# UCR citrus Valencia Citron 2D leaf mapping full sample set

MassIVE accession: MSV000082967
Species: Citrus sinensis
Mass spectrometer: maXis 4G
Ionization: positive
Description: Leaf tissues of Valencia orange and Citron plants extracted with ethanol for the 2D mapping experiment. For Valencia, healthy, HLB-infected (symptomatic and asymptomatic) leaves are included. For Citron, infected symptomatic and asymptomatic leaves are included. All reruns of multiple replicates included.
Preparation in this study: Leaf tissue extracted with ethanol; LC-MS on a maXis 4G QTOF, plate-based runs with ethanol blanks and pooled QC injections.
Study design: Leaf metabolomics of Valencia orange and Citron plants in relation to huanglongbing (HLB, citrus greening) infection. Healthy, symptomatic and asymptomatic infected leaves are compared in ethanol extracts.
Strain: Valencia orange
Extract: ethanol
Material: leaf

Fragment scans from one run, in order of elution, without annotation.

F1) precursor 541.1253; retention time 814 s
147.066:7% 165.050:4% 170.057:4% 195.105:4% 197.079:5% 205.043:4%
226.045:5% 282.283:4% 283.291:4% 286.009:4% 291.195:5% 295.115:4%
299.025:5% 299.059:6% 301.063:4% 345.983:6% 362.025:5% 363.026:5%
371.214:6% 417.026:4% 418.043:4% 425.973:4% 497.261:4% 497.384:5%
505.116:10% 506.022:5% 539.297:4% 541.122:100%

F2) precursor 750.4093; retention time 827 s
173.135:5% 693.355:12% 694.359:5% 695.360:4% 709.386:100% 710.387:43%
711.381:47% 712.377:13%

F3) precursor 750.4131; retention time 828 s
693.349:8% 695.358:5% 696.364:4% 709.385:100% 710.388:40% 711.384:48%
712.388:18%

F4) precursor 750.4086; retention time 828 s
693.353:8% 695.353:6% 709.383:100% 710.390:46% 711.383:42% 712.386:14%

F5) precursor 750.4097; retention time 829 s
693.349:8% 694.353:5% 695.352:4% 709.385:100% 710.388:35% 711.386:45%
712.388:18%

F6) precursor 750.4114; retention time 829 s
693.353:7% 695.357:4% 709.382:100% 710.386:45% 711.381:38% 712.384:20%

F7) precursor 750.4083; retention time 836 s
693.362:6% 694.363:5% 695.352:5% 709.383:100% 710.387:28% 711.382:35%
712.389:13%

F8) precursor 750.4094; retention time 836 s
211.010:4% 219.092:5% 220.100:4% 222.003:5% 331.143:10% 424.222:5%
441.128:5% 487.182:7% 489.216:5% 693.362:16% 694.359:6% 695.337:5%
709.383:100% 710.385:47% 711.385:55% 711.459:10% 712.398:16% 713.422:7%

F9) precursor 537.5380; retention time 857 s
281.297:33% 282.281:100% 283.284:16% 299.309:52% 300.312:6% 537.540:100%

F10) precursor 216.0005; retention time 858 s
80.950:7% 87.977:80% 98.036:10% 133.979:9% 135.915:10% 152.973:12%
155.973:6% 166.093:7% 168.040:5% 173.990:100% 175.982:9% 179.987:8%
187.108:9% 192.024:10% 202.077:5% 210.079:8% 214.146:5% 216.000:30%

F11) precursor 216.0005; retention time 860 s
80.949:18% 87.975:49% 90.975:7% 111.973:8% 123.085:8% 141.047:8%
146.913:7% 153.938:6% 161.970:5% 168.037:8% 173.990:100% 174.956:5%
175.984:7% 182.036:8% 184.892:5% 187.109:12% 197.117:9% 197.985:11%
199.098:9% 202.012:4% 215.998:15%

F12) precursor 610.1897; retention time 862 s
149.043:6% 167.058:10% 221.085:13% 239.098:12% 263.086:6% 281.050:18%
285.010:13% 299.063:24% 337.902:5% 355.074:100% 356.073:36% 357.066:14%
359.335:4% 371.104:6% 372.104:5% 373.088:6% 400.992:9% 402.989:6%
415.036:7% 419.018:5% 442.892:5% 545.501:5% 559.519:12% 560.514:16%
577.139:7% 579.121:9% 607.279:5% 610.190:86%

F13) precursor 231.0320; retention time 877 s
121.966:13% 138.992:9% 139.980:6% 148.977:77% 150.977:15% 154.960:6%
158.972:34% 160.969:4% 171.995:100% 172.994:4% 173.018:5% 173.989:21%
182.997:6% 184.887:7% 190.002:7% 191.014:4% 208.030:4%

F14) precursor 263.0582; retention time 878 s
121.966:25% 122.968:7% 123.965:16% 126.947:5% 131.960:8% 133.960:10%
138.987:8% 144.984:72% 165.006:5% 177.130:4% 181.004:100% 190.998:8%
193.003:6% 204.020:56% 206.020:18% 209.025:7% 222.015:4% 239.909:7%
261.163:7% 263.057:8%

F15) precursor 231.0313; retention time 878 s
81.956:11% 131.967:10% 138.991:6% 148.977:66% 150.057:4% 150.976:18%
158.976:28% 160.970:15% 162.999:13% 171.993:100% 172.992:8% 173.994:23%
176.107:5% 188.978:7% 189.112:22% 191.017:5% 192.003:14% 193.014:7%
201.015:10% 209.052:6% 231.035:40%

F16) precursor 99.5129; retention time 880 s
78.074:5% 79.000:13% 83.996:4% 87.946:5% 88.005:90% 89.003:9%
92.947:17% 93.003:6% 97.010:100% 97.054:4% 98.009:26%

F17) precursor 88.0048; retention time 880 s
78.998:100%

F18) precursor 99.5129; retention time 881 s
78.999:15% 79.995:5% 83.998:4% 88.005:80% 89.003:37% 97.010:100%
98.006:32%

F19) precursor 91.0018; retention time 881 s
78.998:30% 80.001:8% 82.017:4% 83.996:4% 87.007:6% 88.004:100%
89.002:31% 91.003:4%

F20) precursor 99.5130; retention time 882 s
74.937:5% 78.999:12% 80.002:9% 80.940:5% 87.003:41% 88.004:58%
89.004:14% 91.943:6% 92.950:6% 93.001:17% 96.010:6% 97.010:100%
97.027:13% 98.009:23%

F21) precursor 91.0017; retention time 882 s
77.998:6% 79.000:32% 79.018:6% 79.996:13% 81.962:5% 84.056:5%
87.003:11% 88.005:100% 88.024:14% 89.002:21% 89.019:10% 91.003:14%

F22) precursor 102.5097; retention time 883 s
79.019:37% 81.014:5% 81.997:10% 86.993:4% 88.023:100% 91.001:36%
92.000:14% 97.028:12% 100.009:20% 101.008:8%

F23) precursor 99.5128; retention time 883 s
79.001:16% 79.022:9% 83.999:8% 87.005:31% 88.000:26% 89.001:11%
96.012:23% 97.010:100%

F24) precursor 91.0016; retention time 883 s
79.000:30% 79.996:12% 82.928:5% 87.007:12% 88.004:100% 88.030:12%
89.001:17%

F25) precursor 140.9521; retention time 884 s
82.021:4% 83.927:4% 90.947:10% 96.976:5% 97.995:4% 98.944:5%
98.958:4% 98.975:24% 100.936:4% 101.891:2% 105.955:4% 106.944:3%
112.958:3% 113.964:4% 115.943:3% 116.983:8% 117.977:3% 118.922:4%
118.942:3% 119.956:6% 126.905:3% 126.937:2% 128.963:6% 130.965:2%
131.956:4% 132.959:4% 135.004:6% 140.952:100%

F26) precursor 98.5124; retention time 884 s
78.000:14% 79.000:10% 87.004:100% 88.003:9% 96.010:34% 97.010:17%

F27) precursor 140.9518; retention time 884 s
84.939:4% 90.947:3% 95.969:2% 96.973:5% 98.976:15% 113.965:7%
115.942:3% 116.987:3% 117.936:3% 117.981:3% 118.945:3% 119.951:2%
125.964:2% 126.966:6% 127.952:2% 128.951:3% 131.915:3% 131.950:7%
132.978:1% 135.000:5% 136.954:4% 140.952:100%

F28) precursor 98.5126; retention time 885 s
78.000:19% 82.999:9% 86.008:6% 87.004:100% 96.010:73% 97.010:34%

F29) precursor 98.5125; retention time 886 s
78.000:17% 82.997:7% 87.005:100% 88.004:10% 88.023:6% 90.950:9%
95.013:6% 96.010:64% 97.011:10%

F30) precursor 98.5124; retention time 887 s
78.000:13% 86.007:7% 87.004:100% 88.006:6% 88.027:8% 90.949:7%
95.011:4% 96.011:39% 97.006:5%

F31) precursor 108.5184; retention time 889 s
77.002:5% 78.000:35% 82.995:18% 86.007:9% 87.005:100% 90.946:7%
96.010:60% 98.014:7% 98.945:5% 99.951:12% 106.032:11%

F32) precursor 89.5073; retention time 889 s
77.999:8% 87.005:100% 88.005:6%

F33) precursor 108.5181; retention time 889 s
77.001:5% 77.999:21% 86.005:11% 87.005:100% 90.989:4% 95.012:8%
96.010:54% 97.001:7% 97.029:28% 98.013:7% 106.036:14%

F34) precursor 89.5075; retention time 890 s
78.001:9% 86.005:5% 87.004:100% 88.005:6%

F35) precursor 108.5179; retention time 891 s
77.999:28% 86.007:18% 87.004:100% 95.011:5% 96.009:45% 97.028:21%
98.007:5% 99.949:5% 106.033:13%

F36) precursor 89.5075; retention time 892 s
77.999:21% 87.005:100%

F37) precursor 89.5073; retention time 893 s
77.999:20% 86.006:7% 87.004:100%

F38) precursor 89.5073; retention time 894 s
78.000:12% 87.004:100%

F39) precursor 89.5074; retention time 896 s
77.999:19% 87.005:100%

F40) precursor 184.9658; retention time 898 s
84.960:27% 88.978:11% 90.951:19% 97.969:54% 100.944:15% 102.949:45%
105.956:11% 106.939:23% 112.955:13% 113.965:43% 114.934:17% 114.962:13%
116.942:13% 117.959:14% 118.941:34% 123.945:15% 129.961:11% 131.970:15%
132.946:11% 135.945:17% 141.959:73% 145.932:17% 146.956:21% 159.946:15%
159.971:100% 163.938:15% 170.972:14% 181.947:11%

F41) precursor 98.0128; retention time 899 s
77.998:5% 82.997:12% 86.004:5% 87.005:100% 88.007:11% 90.949:23%
